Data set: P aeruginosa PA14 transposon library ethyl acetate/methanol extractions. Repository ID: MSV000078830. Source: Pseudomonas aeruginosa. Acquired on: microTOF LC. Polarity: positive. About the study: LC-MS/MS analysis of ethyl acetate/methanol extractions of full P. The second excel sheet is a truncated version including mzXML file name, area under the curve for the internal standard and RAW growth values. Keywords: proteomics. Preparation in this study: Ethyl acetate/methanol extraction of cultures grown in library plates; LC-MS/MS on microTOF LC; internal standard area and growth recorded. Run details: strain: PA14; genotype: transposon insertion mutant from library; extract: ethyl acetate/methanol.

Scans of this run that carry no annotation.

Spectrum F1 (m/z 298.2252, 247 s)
m/z 298.222  100; 159.065  59; 160.070  42; 172.077  35; 296.214  23; 146.090  22; 213.114  16; 167.029  13; 182.100  12; 200.096  12; 240.142  12; 282.197  12; 212.096  12; 184.075  11; 203.019  11; 222.007  11; 148.115  10; 162.107  10; 225.114  10; 173.085  10; 210.091  9; 174.096  9

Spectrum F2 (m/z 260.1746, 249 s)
m/z 175.065  100; 147.069  20; 188.072  19; 176.068  12; 146.061  11; 189.078  4; 258.185  2

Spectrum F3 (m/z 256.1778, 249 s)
m/z 186.056  100; 159.069  98; 175.064  88; 172.077  57; 188.073  53; 184.077  27; 200.069  23; 187.053  22; 185.083  20; 201.074  19; 173.085  17; 147.073  16; 146.064  16; 189.081  14; 174.052  13; 202.085  12; 160.073  11; 242.161  8; 130.065  8; 168.085  7; 170.066  6; 198.088  6

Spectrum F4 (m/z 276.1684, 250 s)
m/z 274.182  100; 175.063  52; 273.210  15; 188.070  14; 160.070  13; 173.084  10; 147.072  8; 202.082  6; 176.070  6; 159.068  6; 172.073  6; 146.063  4; 186.090  4; 260.262  4; 177.069  3; 115.053  3; 161.074  3; 194.146  3; 162.050  3; 174.055  3; 190.089  2; 200.114  2

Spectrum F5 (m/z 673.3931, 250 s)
m/z 260.168  100; 261.168  29; 315.105  27; 504.227  24; 381.267  16; 437.194  10; 258.188  9; 528.310  9; 113.018  9; 227.069  9; 585.881  9; 277.293  7; 187.062  7; 406.749  6; 503.234  6; 527.307  5

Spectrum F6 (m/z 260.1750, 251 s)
m/z 175.064  100; 147.069  20; 188.072  16; 176.068  11; 146.062  11; 258.184  9; 159.070  5; 189.078  3; 172.077  3; 186.058  2

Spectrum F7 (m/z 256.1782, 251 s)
m/z 159.069  100; 186.057  73; 172.078  71; 184.076  55; 175.063  40; 185.085  24; 188.076  20; 173.086  17; 160.073  9; 146.068  7; 168.074  7; 202.094  6; 187.943  6; 147.066  5; 189.076  5; 200.068  4; 134.060  4; 156.086  4; 235.238  4; 187.058  4; 129.067  4; 174.058  3

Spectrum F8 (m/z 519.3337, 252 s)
m/z 260.165  100; 258.186  25; 261.168  15; 262.171  6; 259.186  4; 312.073  3; 234.027  3; 175.065  3; 109.109  2; 147.070  2; 272.232  2; 286.172  2

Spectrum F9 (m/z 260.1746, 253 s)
m/z 175.064  100; 258.186  37; 159.068  19; 147.070  17; 188.071  17; 176.069  13; 146.061  11; 172.077  9; 186.057  6; 189.078  5; 160.075  5; 173.081  3; 130.067  3

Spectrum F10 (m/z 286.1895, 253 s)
m/z 198.093  100; 159.069  86; 184.078  55; 186.065  42; 284.201  37; 158.060  36; 175.064  34; 172.078  34; 162.056  24; 183.070  24; 146.060  22; 212.109  20; 188.074  20; 240.139  20; 160.072  14; 130.069  14; 147.069  14; 185.083  14; 176.066  13; 199.100  13; 226.127  12; 196.074  10

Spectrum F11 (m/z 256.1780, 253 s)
m/z 159.069  100; 172.077  69; 186.059  46; 184.078  29; 185.080  17; 175.067  16; 160.073  9; 147.069  8; 145.052  7; 188.074  5; 173.082  5; 128.063  4; 146.061  4; 187.069  4; 168.085  4; 92.050  3; 130.076  3; 131.074  3; 248.018  3; 161.046  3; 120.046  3; 201.071  3

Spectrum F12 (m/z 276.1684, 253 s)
m/z 274.185  100; 175.064  67; 273.205  21; 202.087  13; 147.069  9; 188.072  9; 176.068  9; 159.066  9; 160.073  8; 146.060  7; 186.089  6; 162.061  5; 189.075  5; 172.077  4; 216.092  3; 148.071  3; 174.077  3; 173.087  3

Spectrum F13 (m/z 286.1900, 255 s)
m/z 198.093  100; 184.076  77; 159.070  64; 158.062  36; 175.062  31; 188.072  24; 185.083  24; 172.075  23; 284.206  23; 199.096  22; 186.063  22; 174.056  18; 183.070  17; 162.054  14; 202.091  12; 240.139  11; 212.108  10; 160.074  9; 196.079  9; 144.048  8; 200.078  8; 156.082  7

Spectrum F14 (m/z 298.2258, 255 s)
m/z 159.069  100; 172.075  94; 185.080  36; 296.207  35; 210.083  26; 212.101  26; 173.088  22; 145.044  21; 160.075  20; 158.062  19; 162.058  19; 177.046  16; 199.094  16; 174.058  15; 183.073  15; 224.120  14; 258.240  14; 171.065  13; 132.083  13; 184.075  13; 196.071  13; 198.087  12

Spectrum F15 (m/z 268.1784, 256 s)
m/z 184.077  100; 185.085  44; 159.070  36; 172.077  33; 186.091  13; 168.083  10; 198.095  9; 160.077  4; 173.084  4; 170.065  4; 199.097  3; 183.070  3; 130.062  2

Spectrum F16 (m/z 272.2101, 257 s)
m/z 270.188  100; 159.070  91; 184.077  68; 172.077  47; 185.084  32; 160.074  14; 186.090  11; 173.082  9; 168.081  8; 175.065  6; 198.092  6; 158.062  2; 187.095  2; 199.095  2; 188.073  2; 174.086  2

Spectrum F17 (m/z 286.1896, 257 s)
m/z 184.076  100; 159.069  75; 198.093  65; 186.059  54; 284.201  50; 172.076  40; 146.059  36; 183.070  33; 160.074  27; 175.063  26; 212.109  21; 185.080  21; 188.072  20; 162.055  19; 240.140  17; 202.091  17; 199.097  16; 173.088  14; 147.068  14; 174.057  12; 226.124  12; 176.072  11

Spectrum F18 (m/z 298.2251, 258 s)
m/z 159.070  100; 172.075  89; 173.087  59; 296.200  37; 160.074  36; 185.082  25; 186.091  23; 200.105  19; 187.106  18; 244.159  15; 177.056  14; 228.127  13; 176.070  12; 168.085  11; 240.132  11; 274.973  11; 132.039  10; 147.064  9; 212.110  9; 268.188  9; 227.088  8; 158.070  8

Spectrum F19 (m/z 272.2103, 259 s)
m/z 270.188  100; 159.070  89; 184.078  69; 172.077  50; 185.084  31; 186.091  11; 173.081  11; 160.073  10; 198.093  7; 168.082  6; 158.062  2; 146.061  2; 175.064  2; 169.086  2; 130.066  2

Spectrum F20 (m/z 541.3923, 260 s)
m/z 270.187  100; 272.201  80; 271.189  15; 273.205  14; 185.084  2; 286.183  2; 507.998  2

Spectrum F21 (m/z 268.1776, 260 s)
m/z 184.077  100; 185.085  39; 159.069  34; 172.077  15; 186.091  12; 168.082  9; 198.092  7; 160.077  3; 173.083  3; 199.099  3; 158.063  3; 183.069  2; 170.063  2

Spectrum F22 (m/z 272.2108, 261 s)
m/z 159.069  100; 270.187  92; 184.077  67; 172.077  50; 185.084  28; 186.090  13; 160.072  12; 173.083  9; 168.082  7; 198.091  7; 158.061  4; 199.095  3; 130.066  2; 187.095  2

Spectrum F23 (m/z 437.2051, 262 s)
m/z 232.052  100; 268.260  77; 326.202  59; 222.026  51

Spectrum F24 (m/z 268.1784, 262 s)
m/z 184.077  100; 185.084  33; 159.069  26; 172.076  17; 168.080  10; 186.092  8; 198.092  7; 173.082  4; 160.075  2

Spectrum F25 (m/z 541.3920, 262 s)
m/z 270.187  100; 272.203  79; 271.188  18; 273.209  9

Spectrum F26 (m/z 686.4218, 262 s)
m/z 270.187  100; 272.202  88; 273.203  20; 271.188  16; 274.195  5; 275.184  5; 429.450  2

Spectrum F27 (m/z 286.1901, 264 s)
m/z 159.070  100; 175.064  52; 198.094  46; 172.076  41; 184.077  38; 162.055  31; 284.201  26; 186.079  24; 146.062  21; 158.062  20; 185.086  16; 188.071  14; 174.053  13; 183.069  13; 160.072  12; 176.068  9; 199.095  9; 173.085  8; 202.088  8; 226.126  7; 189.079  7; 212.109  6

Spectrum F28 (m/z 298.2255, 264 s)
m/z 172.077  100; 159.068  81; 173.084  29; 296.202  25; 185.079  21; 210.099  13; 184.079  11; 200.112  9; 188.083  9; 160.076  8; 183.067  8; 94.079  7; 100.862  7; 186.087  7; 158.059  6; 145.055  6; 170.087  6; 224.109  6; 255.115  6; 197.060  5; 202.094  5; 187.882  4

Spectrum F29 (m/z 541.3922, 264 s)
m/z 270.187  100; 272.203  99; 271.190  31; 273.207  12; 159.070  4; 274.204  3; 538.396  2; 184.075  2

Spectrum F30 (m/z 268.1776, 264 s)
m/z 184.077  100; 159.069  69; 185.084  43; 172.076  31; 186.091  14; 198.093  13; 168.083  8; 160.075  6; 173.084  5; 199.102  3; 183.068  3; 212.108  3; 158.061  3
